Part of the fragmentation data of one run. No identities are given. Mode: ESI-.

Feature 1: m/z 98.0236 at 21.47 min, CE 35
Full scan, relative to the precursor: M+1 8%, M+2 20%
mz	98.024	70.028	74.770	62.577	67.750	62.165	73.308	62.678
Abundance	999	42	40	40	37	36	36	34

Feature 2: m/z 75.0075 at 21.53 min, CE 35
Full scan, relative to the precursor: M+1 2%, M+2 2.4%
mz	75.007	72.992	73.028	71.259	68.840	64.004
Abundance	999	43	23	16	15	14

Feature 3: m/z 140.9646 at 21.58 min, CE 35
mz	74.993	140.965	56.995	117.040	55.985
Abundance	999	38	32	24	13

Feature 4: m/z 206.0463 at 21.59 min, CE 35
mz	166.053	79.956	64.959
Abundance	999	63	16

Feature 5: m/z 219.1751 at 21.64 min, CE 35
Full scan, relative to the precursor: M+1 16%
mz	219.175	219.140	219.090	219.221	219.269	219.117
Abundance	999	14	12	10	9	5

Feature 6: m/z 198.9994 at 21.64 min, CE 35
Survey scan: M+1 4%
mz	128.996	68.994	58.993	146.987	154.959	78.958	90.970	180.956	176.942	156.942	128.958	132.983	130.992	155.107
Abundance	999	260	199	155	141	37	32	25	21	19	17	12	11	11

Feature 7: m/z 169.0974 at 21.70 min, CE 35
mz	169.098	94.992	125.097	150.938	117.919	141.176
Abundance	999	206	176	121	96	81

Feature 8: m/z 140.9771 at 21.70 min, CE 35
mz	74.993	56.994	60.992	117.040	140.976	104.851
Abundance	999	22	20	18	16	15

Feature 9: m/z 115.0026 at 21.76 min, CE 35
mz	71.013	68.994	71.049	74.992	115.003	87.055	110.950	73.959	56.038
Abundance	999	119	106	104	96	62	44	33	29

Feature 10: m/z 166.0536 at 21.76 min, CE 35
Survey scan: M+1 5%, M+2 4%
mz	166.053	79.956	80.964
Abundance	999	346	27

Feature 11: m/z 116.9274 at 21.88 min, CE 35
mz	60.992	116.927	72.968	73.028	74.993	99.925	90.970	59.012	87.099	84.943
Abundance	999	603	389	279	245	91	78	39	34	30

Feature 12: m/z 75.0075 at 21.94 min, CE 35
mz	75.007	72.992	65.478	72.763
Abundance	999	56	15	14

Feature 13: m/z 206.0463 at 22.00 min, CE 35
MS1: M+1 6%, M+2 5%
mz	166.053	79.956	68.017	82.897
Abundance	999	83	17	17

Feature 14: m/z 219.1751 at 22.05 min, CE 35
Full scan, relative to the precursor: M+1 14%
mz	219.175	219.263	219.209	219.132	219.220	219.099	219.117	219.201
Abundance	999	12	11	9	8	7	7	5

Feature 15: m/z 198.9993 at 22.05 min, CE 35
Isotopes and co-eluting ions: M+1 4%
mz	128.996	68.994	58.993	154.959	146.987	78.958	90.970	180.956	156.942	180.942	176.941	132.983	130.991	129.036	170.059	100.952
Abundance	999	275	200	153	148	57	52	22	16	16	16	14	13	12	10	10

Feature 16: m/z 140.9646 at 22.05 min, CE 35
mz	74.993	140.965	56.995	60.992	87.943	87.095
Abundance	999	35	34	19	17	14

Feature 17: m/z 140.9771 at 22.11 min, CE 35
mz	74.993	56.994	122.967	123.082	76.080
Abundance	999	41	19	17	15

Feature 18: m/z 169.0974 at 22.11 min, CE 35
mz	169.098	94.992	125.097	150.938
Abundance	999	187	145	105

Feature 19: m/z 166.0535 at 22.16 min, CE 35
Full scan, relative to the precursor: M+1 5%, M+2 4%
mz	166.053	79.956	80.964
Abundance	999	329	33

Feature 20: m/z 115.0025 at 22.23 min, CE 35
mz	71.013	74.992	68.995	71.049	59.013	115.002	90.104
Abundance	999	140	124	101	74	54	39

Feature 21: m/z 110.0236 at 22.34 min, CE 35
mz	91.244	102.365	105.510	52.147	66.158
Abundance	999	585	545	534	489

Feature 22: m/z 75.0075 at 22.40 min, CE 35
mz	75.007	72.992	56.680
Abundance	999	67	13

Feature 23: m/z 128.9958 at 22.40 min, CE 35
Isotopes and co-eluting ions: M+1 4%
mz	128.996	58.993	68.994	85.028	58.908	57.034
Abundance	999	749	677	54	23	21

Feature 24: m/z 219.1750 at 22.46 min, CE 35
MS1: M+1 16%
mz	219.175	219.259	219.140	219.220	219.079
Abundance	999	12	12	11	6

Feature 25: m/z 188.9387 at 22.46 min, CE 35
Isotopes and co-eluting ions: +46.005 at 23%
mz	188.939	56.995	148.961	114.964	59.984	162.959	74.992	74.022	88.095	120.893
Abundance	999	756	400	147	81	80	63	38	35	32

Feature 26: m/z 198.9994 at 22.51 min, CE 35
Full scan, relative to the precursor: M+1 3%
mz	128.996	68.994	58.993	154.959	146.987	78.958	90.970	130.992	156.943	129.036	180.957	128.960	157.153
Abundance	999	297	188	162	161	51	32	21	17	16	14	12	11

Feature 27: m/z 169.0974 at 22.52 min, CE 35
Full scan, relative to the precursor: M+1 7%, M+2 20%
mz	169.098	94.992	125.096	150.938	52.915	71.013
Abundance	999	213	137	98	71	61

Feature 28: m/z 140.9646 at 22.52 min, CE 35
mz	74.993	140.965	56.995	60.992	122.967	117.039
Abundance	999	34	27	22	21	18

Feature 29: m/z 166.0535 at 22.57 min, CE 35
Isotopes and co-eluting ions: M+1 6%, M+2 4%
mz	166.053	79.956	80.964	122.032	79.935
Abundance	999	345	35	7	6

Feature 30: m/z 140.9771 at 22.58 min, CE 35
mz	74.993	56.994	60.992	122.966	134.060	117.040	95.119	119.075	67.968	57.941
Abundance	999	31	29	21	18	17	16	15	13	12

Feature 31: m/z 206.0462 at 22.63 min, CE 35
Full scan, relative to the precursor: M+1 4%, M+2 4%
mz	166.053	79.956	91.245	113.523	192.736	69.291	129.434	85.761	51.736
Abundance	999	78	19	18	17	15	15	15	13

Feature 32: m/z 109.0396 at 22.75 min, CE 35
mz	56.661	50.339	56.501	65.870	54.385
Abundance	999	853	802	795	779

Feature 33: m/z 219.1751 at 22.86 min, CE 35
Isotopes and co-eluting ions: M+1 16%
mz	219.175	219.085	219.254	219.131
Abundance	999	12	9	9

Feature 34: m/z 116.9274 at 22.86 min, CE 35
mz	116.927	60.992	73.028	72.968	99.924	74.992	90.970
Abundance	999	943	358	293	208	105	71

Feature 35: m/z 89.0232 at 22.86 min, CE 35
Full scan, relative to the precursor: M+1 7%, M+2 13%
mz	89.023	73.010	59.013	71.013
Abundance	999	87	73	56

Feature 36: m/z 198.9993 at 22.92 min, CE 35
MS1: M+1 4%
mz	128.996	68.994	58.993	146.987	154.959	130.991	90.970	128.956	180.942	129.032	78.958	180.956	105.947
Abundance	999	265	202	144	38	25	20	17	17	14	13	12	11

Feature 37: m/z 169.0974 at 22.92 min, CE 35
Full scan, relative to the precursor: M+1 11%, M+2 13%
mz	169.097	125.096	71.012	82.893	114.955
Abundance	999	103	83	55	55

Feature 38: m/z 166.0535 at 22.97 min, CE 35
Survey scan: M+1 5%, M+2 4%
mz	166.053	79.956	80.964	79.976
Abundance	999	349	25	6

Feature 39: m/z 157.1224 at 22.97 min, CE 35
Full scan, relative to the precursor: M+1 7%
mz	157.123	90.970	134.972	113.060	133.017	146.157	152.831
Abundance	999	821	45	43	30	23	18

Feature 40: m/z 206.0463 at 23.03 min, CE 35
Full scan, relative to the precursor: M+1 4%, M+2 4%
mz	166.053	79.956	61.987
Abundance	999	49	14

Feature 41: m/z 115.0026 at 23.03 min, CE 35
mz	71.013	68.995	71.049	115.003	97.028	90.096	111.849	89.056	59.973
Abundance	999	117	117	113	46	40	32	31	30

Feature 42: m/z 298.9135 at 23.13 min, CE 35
mz	280.903	214.913	298.914	232.924	72.006	212.757	280.879
Abundance	999	198	176	126	32	31	25

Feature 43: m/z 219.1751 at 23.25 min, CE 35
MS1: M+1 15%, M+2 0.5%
mz	219.175	219.088	219.220	219.250
Abundance	999	12	8	7

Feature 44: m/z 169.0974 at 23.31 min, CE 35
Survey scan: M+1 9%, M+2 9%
mz	169.097	125.096	71.013	66.034	118.022
Abundance	999	63	61	43	39

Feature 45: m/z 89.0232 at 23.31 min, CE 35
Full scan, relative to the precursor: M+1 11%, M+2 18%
mz	89.023	73.010	60.018
Abundance	999	134	40

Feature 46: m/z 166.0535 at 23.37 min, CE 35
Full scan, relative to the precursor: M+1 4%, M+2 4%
mz	166.053	79.956	80.964	122.032	79.977
Abundance	999	352	30	6	5

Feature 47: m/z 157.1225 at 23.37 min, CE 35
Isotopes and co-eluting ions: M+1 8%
mz	157.122	90.970	113.060	78.075	53.014
Abundance	999	95	82	21	17

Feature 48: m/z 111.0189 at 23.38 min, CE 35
mz	111.019	72.614	74.318	106.073	67.319	50.622	53.647	67.070	66.536	58.278	62.664
Abundance	999	466	454	433	431	412	400	394	388	385	358

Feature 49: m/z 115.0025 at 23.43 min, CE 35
mz	71.013	71.049	68.994	115.002	59.013
Abundance	999	108	99	95	40

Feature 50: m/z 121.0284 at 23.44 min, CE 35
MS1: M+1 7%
mz	121.028	94.992	93.033
Abundance	999	511	66

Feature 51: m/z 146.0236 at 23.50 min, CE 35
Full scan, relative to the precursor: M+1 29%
mz	61.987	91.245	111.844	85.218	122.815	60.725	71.440	61.433	50.412	53.578	56.623	54.580
Abundance	999	590	539	492	489	435	426	423	417	387	386	360

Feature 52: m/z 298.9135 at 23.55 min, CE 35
mz	280.903	214.914	298.914	232.924	259.105	97.944
Abundance	999	191	189	130	34	27

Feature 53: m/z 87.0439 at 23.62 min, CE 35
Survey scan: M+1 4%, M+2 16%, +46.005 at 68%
mz	87.044	67.389	78.138
Abundance	999	54	41

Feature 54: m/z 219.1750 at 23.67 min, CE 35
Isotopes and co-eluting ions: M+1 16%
mz	219.175	219.210	219.094	219.269	219.130
Abundance	999	16	12	11	10

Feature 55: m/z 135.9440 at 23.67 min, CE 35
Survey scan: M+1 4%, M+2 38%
mz	109.941	135.944	109.974	109.912	62.924
Abundance	999	734	19	18	12

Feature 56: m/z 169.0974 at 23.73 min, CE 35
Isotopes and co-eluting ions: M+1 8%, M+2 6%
mz	169.097	71.012	125.096	117.913	119.933	133.975	61.027
Abundance	999	64	40	32	29	28	23

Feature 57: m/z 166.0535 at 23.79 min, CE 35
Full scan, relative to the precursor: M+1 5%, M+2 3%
mz	166.053	79.956	80.964
Abundance	999	359	31

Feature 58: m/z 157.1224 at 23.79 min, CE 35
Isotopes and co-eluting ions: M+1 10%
mz	157.123	113.060	90.970	125.092	89.022	153.867	98.080
Abundance	999	102	59	20	20	18	17

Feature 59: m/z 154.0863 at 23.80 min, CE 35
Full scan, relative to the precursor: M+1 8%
mz	154.086	110.061	96.768	79.031	77.530	65.864
Abundance	999	75	73	69	67	60

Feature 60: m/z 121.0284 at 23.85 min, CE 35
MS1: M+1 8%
mz	121.028	94.992	93.033	88.901	79.072
Abundance	999	241	80	39	29

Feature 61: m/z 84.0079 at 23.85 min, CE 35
mz	57.668	68.310
Abundance	999	938

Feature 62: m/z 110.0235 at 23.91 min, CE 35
mz	91.243	95.297	80.638	106.289	65.930	91.951	64.307	52.779
Abundance	999	754	703	687	685	659	583	559

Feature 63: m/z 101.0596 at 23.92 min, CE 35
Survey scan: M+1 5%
mz	59.013	57.033	59.024	59.049
Abundance	999	804	217	207

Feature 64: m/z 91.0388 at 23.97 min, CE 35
mz	74.990	59.013	72.992	77.946	67.078	80.095
Abundance	999	437	146	110	106	103

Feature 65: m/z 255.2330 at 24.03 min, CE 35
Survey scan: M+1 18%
mz	255.233	68.028
Abundance	999	5

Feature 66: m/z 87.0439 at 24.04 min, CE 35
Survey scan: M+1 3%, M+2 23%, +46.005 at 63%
mz	87.044	66.051	64.430	65.371	52.874
Abundance	999	57	40	38	36

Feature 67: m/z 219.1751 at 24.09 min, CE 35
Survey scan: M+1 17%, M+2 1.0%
mz	219.175	219.257	219.081	219.115	219.211
Abundance	999	12	11	9	7

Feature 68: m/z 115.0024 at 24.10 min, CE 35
mz	71.013	68.994	115.003	71.049	87.055	102.100	110.073
Abundance	999	108	83	56	34	30	29

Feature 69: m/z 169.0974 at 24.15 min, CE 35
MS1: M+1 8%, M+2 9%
mz	169.097	71.013	125.096	87.980
Abundance	999	63	61	30

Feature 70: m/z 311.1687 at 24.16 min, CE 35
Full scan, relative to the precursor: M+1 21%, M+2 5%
mz	311.169	183.011	237.124	274.878	74.948
Abundance	999	72	29	16	14

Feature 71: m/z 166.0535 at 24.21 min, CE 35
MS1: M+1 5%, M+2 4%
mz	166.053	79.956	80.964	79.976	122.032
Abundance	999	342	35	7	5

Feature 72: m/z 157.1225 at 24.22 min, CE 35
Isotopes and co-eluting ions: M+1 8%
mz	157.123	113.060	90.970	122.993
Abundance	999	104	34	21

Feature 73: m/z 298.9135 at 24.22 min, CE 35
mz	280.903	214.913	298.913	232.925	182.176
Abundance	999	214	161	103	34

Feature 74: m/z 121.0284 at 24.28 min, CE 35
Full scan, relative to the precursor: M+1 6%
mz	121.028	94.992	93.034
Abundance	999	112	72

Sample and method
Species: Mus musculus
MS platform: Thermo Q Exactive Orbitrap
Genotype: Akita diabetic dam
Material: fetal heart
Treatment: 13C-glucose infusion of dam for 3 hours
Time: embryonic day 10
Health: diabetic pregnancy (hyperglycemic)
Study: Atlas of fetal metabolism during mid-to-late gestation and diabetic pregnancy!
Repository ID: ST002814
